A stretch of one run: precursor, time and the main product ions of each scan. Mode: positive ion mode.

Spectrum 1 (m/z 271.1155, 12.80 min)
++++ (50-100%): 271.1178. ++ (4-15%): 256.1624, 230.1367, 158.1098, 124.0871, 159.0899, 232.0656.

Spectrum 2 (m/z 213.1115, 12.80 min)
++++ (50-100%): 213.1133. ++ (4-15%): 129.0458, 173.0857, 86.0610.

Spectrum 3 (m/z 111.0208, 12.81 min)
++++ (50-100%): 106.0150, 109.0192, 100.0135. +++ (15-50%): 79.0000, 88.0048, 97.0070, 98.0153, 101.1342.

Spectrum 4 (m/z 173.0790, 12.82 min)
++++ (50-100%): 173.0794. ++ (4-15%): 130.0623, 129.9608, 157.0855, 127.9508.

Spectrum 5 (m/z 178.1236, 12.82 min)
++++ (50-100%): 119.0498. +++ (15-50%): 137.9286, 136.0920, 161.1121, 143.9574, 137.0748, 159.0455, 135.9289.

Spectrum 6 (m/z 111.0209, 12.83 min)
++++ (50-100%): 106.0156, 97.0095. +++ (15-50%): 107.0107, 98.0078. ++ (4-15%): 101.1018.

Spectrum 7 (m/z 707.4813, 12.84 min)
++++ (50-100%): 639.4970. +++ (15-50%): 640.4979, 184.0750, 705.5834. ++ (4-15%): 641.5089, 705.5164, 704.5980, 704.9823, 705.4590, 704.4449. + (0-4%): 367.2169, 703.5825, 185.0738, 671.4080, 499.2859, 669.8452, 184.0359, 347.2054, 439.2818, 579.9434, 186.0792, 366.2739.

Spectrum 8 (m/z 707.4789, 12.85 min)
++++ (50-100%): 639.4962. +++ (15-50%): 640.4973, 184.0726. ++ (4-15%): 641.4999, 704.5854, 639.3875, 705.5320, 705.5704, 705.4756, 705.9598, 505.3562. + (0-4%): 642.5036, 154.0081, 327.3385, 478.9720, 564.5585, 705.1166, 489.3261, 564.6291, 357.2296, 398.8657, 298.3096.

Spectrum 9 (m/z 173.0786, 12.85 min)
++++ (50-100%): 173.0782. ++ (4-15%): 130.0616. + (0-4%): 130.0406.

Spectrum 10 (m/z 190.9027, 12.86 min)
++++ (50-100%): 124.0882, 133.0685, 149.1062, 84.0454, 125.0684, 162.0863, 145.9935, 96.0201, 174.1014, 164.9187. +++ (15-50%): 147.0667.

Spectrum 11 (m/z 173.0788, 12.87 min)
++++ (50-100%): 173.0791. +++ (15-50%): 130.0601. ++ (4-15%): 170.1088. + (0-4%): 131.0590, 158.0703, 100.0645.

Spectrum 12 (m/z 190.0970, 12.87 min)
++++ (50-100%): 190.0981. ++ (4-15%): 165.9612, 144.9898, 183.9741, 109.0758, 167.9548, 170.0983, 176.1070, 162.0981, 108.0582, 107.9697, 147.9313, 149.9304, 125.0713, 139.0436, 141.9816, 136.0883, 159.0764. + (0-4%): 174.0928.

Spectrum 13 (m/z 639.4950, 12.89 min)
++++ (50-100%): 639.4955. + (0-4%): 101.0709, 636.7007, 627.5241, 563.3945, 637.4423, 145.0817, 359.2655, 596.9068, 598.9374, 313.2759, 325.2668, 637.9238, 253.1781, 417.3640, 137.0103, 500.2663, 516.1880, 549.6133, 283.2689, 546.4033, 592.4660.

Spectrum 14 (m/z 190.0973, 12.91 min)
++++ (50-100%): 190.1001. ++ (4-15%): 147.9264, 84.0447, 145.0739, 167.9383, 115.1108, 147.0777, 132.0809, 125.0681, 150.0567.

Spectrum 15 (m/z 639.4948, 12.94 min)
++++ (50-100%): 639.4940. ++ (4-15%): 337.2684. + (0-4%): 303.2252, 185.8488, 289.2491, 231.1341, 636.5828, 338.2762, 149.0581, 391.3024, 537.5436, 101.0734, 636.7055, 264.2330, 170.9976, 483.5196, 153.0063, 351.2906, 624.5535, 230.1522, 127.0215, 538.5561.

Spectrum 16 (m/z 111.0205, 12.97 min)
++++ (50-100%): 100.0172, 97.0110, 88.0046. +++ (15-50%): 101.8707, 84.0810, 106.0174, 93.9341, 87.0045.

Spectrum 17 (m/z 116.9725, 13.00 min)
++++ (50-100%): 116.9716. ++ (4-15%): 92.9494, 95.9517.

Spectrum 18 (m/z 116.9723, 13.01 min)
++++ (50-100%): 116.9724. ++ (4-15%): 100.0379, 74.9382, 110.9575.

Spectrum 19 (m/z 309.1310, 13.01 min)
++++ (50-100%): 309.1301. ++ (4-15%): 268.1568, 209.0965, 291.2919, 204.0734, 207.0199, 224.0154, 307.1370, 244.0775, 307.0822, 142.0998.

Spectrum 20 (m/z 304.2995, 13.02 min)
++++ (50-100%): 304.3039. +++ (15-50%): 212.2402. ++ (4-15%): 91.0534, 289.1795, 280.8991, 200.1701, 213.2343, 148.9083, 105.0455, 177.0023, 221.2011, 232.1504, 214.8775.

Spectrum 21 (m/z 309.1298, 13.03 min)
++++ (50-100%): 309.1296. +++ (15-50%): 307.1867. ++ (4-15%): 281.0237, 202.0010, 108.0449, 307.1535, 267.0896, 292.1922, 124.0863, 133.0488, 148.0335, 290.1545. + (0-4%): 251.1126.

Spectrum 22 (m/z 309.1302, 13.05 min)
++++ (50-100%): 309.1332. ++ (4-15%): 268.1161, 125.1310, 223.1361, 158.0149, 101.0690, 163.1483, 90.9763, 293.1772, 185.0407, 265.1439, 283.1182, 179.1441, 179.0918, 240.9046, 292.3081. + (0-4%): 270.0276, 307.1451.

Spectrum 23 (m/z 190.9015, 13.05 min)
++++ (50-100%): 108.0619, 167.9369, 190.9012, 133.0745, 125.0692, 123.9707, 148.0844, 108.9095, 107.0614, 120.0262, 131.0534. +++ (15-50%): 165.9590.

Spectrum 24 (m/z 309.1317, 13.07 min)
++++ (50-100%): 309.1283. ++ (4-15%): 250.0968, 248.0672, 275.0898, 173.1332, 183.1181, 136.0479, 253.1425, 307.1374, 231.1588.

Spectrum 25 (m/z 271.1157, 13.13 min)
++++ (50-100%): 271.1151. ++ (4-15%): 197.0762, 104.9900, 227.1555, 230.1710, 133.9795, 147.0915, 206.0842.

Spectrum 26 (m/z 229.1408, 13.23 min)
++++ (50-100%): 229.1401. ++ (4-15%): 189.1127, 90.9765, 107.0104, 145.9526, 147.9566, 163.9601. + (0-4%): 148.0891, 188.1212, 143.9941, 188.0534, 188.9731, 211.1266, 175.1152, 184.8852, 190.1009, 149.0703, 186.9740, 143.0708, 142.9929, 212.2373.

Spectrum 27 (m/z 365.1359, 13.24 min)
++++ (50-100%): 365.1342. ++ (4-15%): 363.1515, 226.9247, 273.1480, 193.0828, 107.0513, 298.9692, 307.1174, 134.0984, 208.1096, 194.1883, 179.0786, 209.0733, 363.2068, 346.2712, 348.2768. + (0-4%): 275.0049, 151.0656, 360.9740.

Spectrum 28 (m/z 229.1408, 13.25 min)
++++ (50-100%): 229.1428. ++ (4-15%): 163.9637, 186.9812, 189.1144, 165.9647, 187.0570, 131.9681, 213.1138, 149.0684, 161.0181, 181.9802. + (0-4%): 126.0734, 175.0952, 214.1004, 190.0840, 206.9140, 153.1350, 161.9721, 164.9673, 186.9185, 145.9550, 129.9693.

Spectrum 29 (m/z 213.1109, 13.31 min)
++++ (50-100%): 213.1122. ++ (4-15%): 94.0630, 153.0962, 129.0434, 100.0386.

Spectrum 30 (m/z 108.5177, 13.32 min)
++++ (50-100%): 108.0801, 107.9694. +++ (15-50%): 108.9042, 108.9500.

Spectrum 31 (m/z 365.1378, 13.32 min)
++++ (50-100%): 365.1356. ++ (4-15%): 158.9665, 90.9790, 324.1426, 125.0951, 317.1570, 277.1616, 93.0571, 339.1851, 205.0919, 298.8669, 318.9495, 323.2221, 344.0042. + (0-4%): 260.0839, 226.9442, 302.1256.

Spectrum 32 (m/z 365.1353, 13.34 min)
++++ (50-100%): 365.1341. +++ (15-50%): 363.1758. ++ (4-15%): 254.0159, 226.9580, 298.2881, 305.1720, 158.9612, 244.0968, 191.1383, 343.9173, 105.0330, 219.1971, 254.1321, 278.0195, 213.1630, 306.1295, 324.9459, 362.7695, 363.2435, 363.2899. + (0-4%): 202.0709, 253.9275.

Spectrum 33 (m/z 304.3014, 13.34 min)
++++ (50-100%): 304.3004. +++ (15-50%): 91.0557. ++ (4-15%): 212.2377, 268.1631, 246.2230, 168.0289, 302.2067, 164.1173, 214.1018, 83.0865, 213.2395, 235.0348, 248.1338.

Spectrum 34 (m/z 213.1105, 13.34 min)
++++ (50-100%): 213.1130. ++ (4-15%): 130.0861, 145.0473, 195.1297, 112.0388, 143.9994.

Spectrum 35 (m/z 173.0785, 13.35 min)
++++ (50-100%): 173.0783. ++ (4-15%): 130.0604. + (0-4%): 145.0713.

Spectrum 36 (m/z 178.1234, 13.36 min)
++++ (50-100%): 178.1249, 119.0486. ++ (4-15%): 108.0799, 160.0796, 150.0858, 154.0989, 174.1020, 135.9820, 134.0970, 122.0872, 138.0740, 84.0662, 138.1039.

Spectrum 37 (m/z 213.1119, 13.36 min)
++++ (50-100%): 213.1127. +++ (15-50%): 130.0896. ++ (4-15%): 131.0620, 184.0936, 200.0979.

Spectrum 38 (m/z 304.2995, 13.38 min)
++++ (50-100%): 304.3023. +++ (15-50%): 212.2356. ++ (4-15%): 91.0532, 213.2261, 168.0336, 234.1167, 190.0201, 211.9624, 261.8995, 302.2643, 215.0043, 302.3000.

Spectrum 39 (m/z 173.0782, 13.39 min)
++++ (50-100%): 173.0774. ++ (4-15%): 130.0612. + (0-4%): 115.0787, 100.9411.

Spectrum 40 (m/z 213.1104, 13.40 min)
++++ (50-100%): 213.1123. ++ (4-15%): 197.1066, 144.0445, 97.1015, 170.1853, 207.1029, 130.0825, 145.0748, 129.0458, 185.1064, 82.0656, 199.0957. + (0-4%): 131.0892.

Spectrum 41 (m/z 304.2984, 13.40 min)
++++ (50-100%): 304.2984. +++ (15-50%): 212.2311. ++ (4-15%): 302.1473, 147.0123, 218.1046, 136.1472, 127.0108, 232.8744, 262.1513. + (0-4%): 302.2118, 92.0587, 201.0904, 213.2408, 135.0806, 289.1182, 259.0438, 238.9043.

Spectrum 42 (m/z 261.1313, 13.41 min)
++++ (50-100%): 261.1297. +++ (15-50%): 148.0701, 259.1211, 215.1164. ++ (4-15%): 212.0326, 227.0199, 117.0749, 239.0162, 125.0207, 90.9751, 179.0931.

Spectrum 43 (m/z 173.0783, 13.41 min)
++++ (50-100%): 173.0787. +++ (15-50%): 130.0615. ++ (4-15%): 130.0373, 157.0752.

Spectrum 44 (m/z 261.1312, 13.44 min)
++++ (50-100%): 261.1295. ++ (4-15%): 187.0342, 202.1423, 233.1865, 219.1223, 90.9808, 146.0655, 203.1350, 177.1099, 147.0802, 180.9813, 108.0010, 151.1348, 159.0352, 243.8854.

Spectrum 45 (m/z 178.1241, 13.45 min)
++++ (50-100%): 178.1238. +++ (15-50%): 119.0481. ++ (4-15%): 151.0846, 137.1114, 120.0526. + (0-4%): 120.9433.

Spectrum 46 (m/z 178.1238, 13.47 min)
++++ (50-100%): 178.1217. +++ (15-50%): 119.0475. ++ (4-15%): 111.0595, 111.0899, 137.9252, 135.0900, 136.0759, 149.0827.

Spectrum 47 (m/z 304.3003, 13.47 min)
++++ (50-100%): 304.2973. ++ (4-15%): 236.1004, 91.0537, 212.2352, 162.0481, 302.1831, 152.1444, 232.1357, 240.2649, 249.1150.

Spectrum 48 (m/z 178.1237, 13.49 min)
++++ (50-100%): 178.1254. +++ (15-50%): 136.0853. ++ (4-15%): 138.1071, 135.1010, 119.0489, 136.9225, 151.9847.

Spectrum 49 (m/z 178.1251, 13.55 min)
++++ (50-100%): 178.1223. ++ (4-15%): 119.0503, 119.0856, 104.9929, 163.1098, 109.0780, 123.0881, 136.0811, 160.0829, 161.0745, 161.1058, 84.0815, 123.1319.

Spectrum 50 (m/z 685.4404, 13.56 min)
++++ (50-100%): 685.4404, 615.4952, 616.4962. ++ (4-15%): 617.4987, 90.9770, 307.6915, 683.2576, 618.5116, 492.7928, 484.3053, 682.5967, 149.0476, 229.1363, 571.0422, 682.5283, 101.0597, 167.0079, 208.0729, 264.2160, 565.5240, 359.2107, 676.0461.

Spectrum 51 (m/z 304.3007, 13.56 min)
++++ (50-100%): 304.3023. +++ (15-50%): 212.2344, 213.2426. ++ (4-15%): 302.1757, 302.3025, 162.9986, 245.1370, 117.9577, 261.8804, 91.0544, 92.0556, 285.3002. + (0-4%): 294.9067.

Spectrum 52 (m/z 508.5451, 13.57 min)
++++ (50-100%): 508.5462. ++ (4-15%): 256.2657, 506.5286. + (0-4%): 505.3375, 247.1395, 341.3622, 256.2377, 429.3229, 286.2975, 505.2995, 181.0789, 411.1772, 136.9687, 429.1707, 486.0219, 492.5177, 506.2210, 279.9697, 299.8219, 505.2671, 448.9749, 487.2652.

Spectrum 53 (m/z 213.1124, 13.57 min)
++++ (50-100%): 213.1102. ++ (4-15%): 156.0716, 130.0871, 131.0259, 130.0716, 145.0463, 119.0610, 169.0773, 111.0333, 173.0806. + (0-4%): 173.1205.

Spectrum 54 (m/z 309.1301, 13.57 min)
++++ (50-100%): 309.1307. ++ (4-15%): 307.2278, 132.0691, 194.9388, 175.0396, 307.1399, 236.0441, 201.0203, 268.2946, 260.9869, 266.2874, 204.1730, 267.0621. + (0-4%): 226.0511, 288.1165.

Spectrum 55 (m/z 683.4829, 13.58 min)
++++ (50-100%): 615.4977, 616.4982. ++ (4-15%): 617.5024, 615.4106, 681.2491. + (0-4%): 661.0421, 644.5817, 667.6495, 481.9580, 650.9136, 663.4427, 681.3013, 618.5168, 660.3923, 93.0612, 133.9755, 232.1528, 616.7164, 345.0042, 585.4675, 665.9406.

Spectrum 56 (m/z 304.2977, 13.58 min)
++++ (50-100%): 304.3015. +++ (15-50%): 212.2409. ++ (4-15%): 91.0533, 302.3052, 87.9770, 104.0083, 195.1156, 248.0759, 224.0931, 115.9721, 135.0585, 202.0991, 289.1689, 196.0061, 206.1278, 290.1671. + (0-4%): 248.1413, 287.1854, 288.1307.

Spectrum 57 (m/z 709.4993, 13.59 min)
++++ (50-100%): 641.5112. +++ (15-50%): 642.5164, 706.1506. ++ (4-15%): 706.4869, 643.5169, 707.4558, 706.8205, 707.1564, 705.8003, 641.4210, 486.6502, 174.0165, 556.6912, 584.3824. + (0-4%): 644.5347, 591.8420, 663.4142, 157.1143, 646.4257, 705.4676, 364.3188, 552.0293.

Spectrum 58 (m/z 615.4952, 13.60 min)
++++ (50-100%): 615.4969. ++ (4-15%): 613.3524, 513.8589, 612.5381, 359.2480, 97.1024, 314.2838, 202.1243. + (0-4%): 613.4074, 265.1367, 283.2607, 611.6536, 573.3900, 371.2432, 612.4984, 598.6332, 265.1041, 303.2305, 386.2037, 438.7946, 477.8586, 335.3222.

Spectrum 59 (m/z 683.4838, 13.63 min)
++++ (50-100%): 615.4959, 616.4969. ++ (4-15%): 90.9778, 617.5143. + (0-4%): 303.2205, 646.5165, 337.2757, 615.3777, 313.2768, 635.5009, 657.5746.

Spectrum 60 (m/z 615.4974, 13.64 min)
++++ (50-100%): 615.4943. + (0-4%): 174.0729, 601.5219, 612.7372, 389.2533, 593.0831, 409.9866, 612.9127, 613.4551, 263.2410, 363.2496, 461.9323, 502.3153, 612.3798, 337.2599, 555.2971, 121.1003, 574.9674, 607.2187, 135.1157, 416.9527, 613.3366.

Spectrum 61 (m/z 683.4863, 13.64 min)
++++ (50-100%): 615.4968. +++ (15-50%): 616.5020. ++ (4-15%): 617.5045, 90.9789, 616.3829. + (0-4%): 643.5855, 616.4377, 615.3705, 337.2793, 616.6673.

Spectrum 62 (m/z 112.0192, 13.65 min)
++++ (50-100%): 100.0142, 88.0043, 97.0119, 89.0011. +++ (15-50%): 102.9581.

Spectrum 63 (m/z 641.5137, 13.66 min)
++++ (50-100%): 641.5095. ++ (4-15%): 171.0154. + (0-4%): 121.0151, 639.4181, 157.0010, 107.0862, 622.4665, 639.3675, 188.0731, 638.9457, 436.4902, 117.9593, 164.1132, 311.3010, 340.2940, 621.5372, 363.2684, 425.2458, 339.2845, 602.4979, 638.5835, 330.1701.

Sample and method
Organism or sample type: Mus musculus
Mass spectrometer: maXis
Project: CalTech murine model autism study
Keywords: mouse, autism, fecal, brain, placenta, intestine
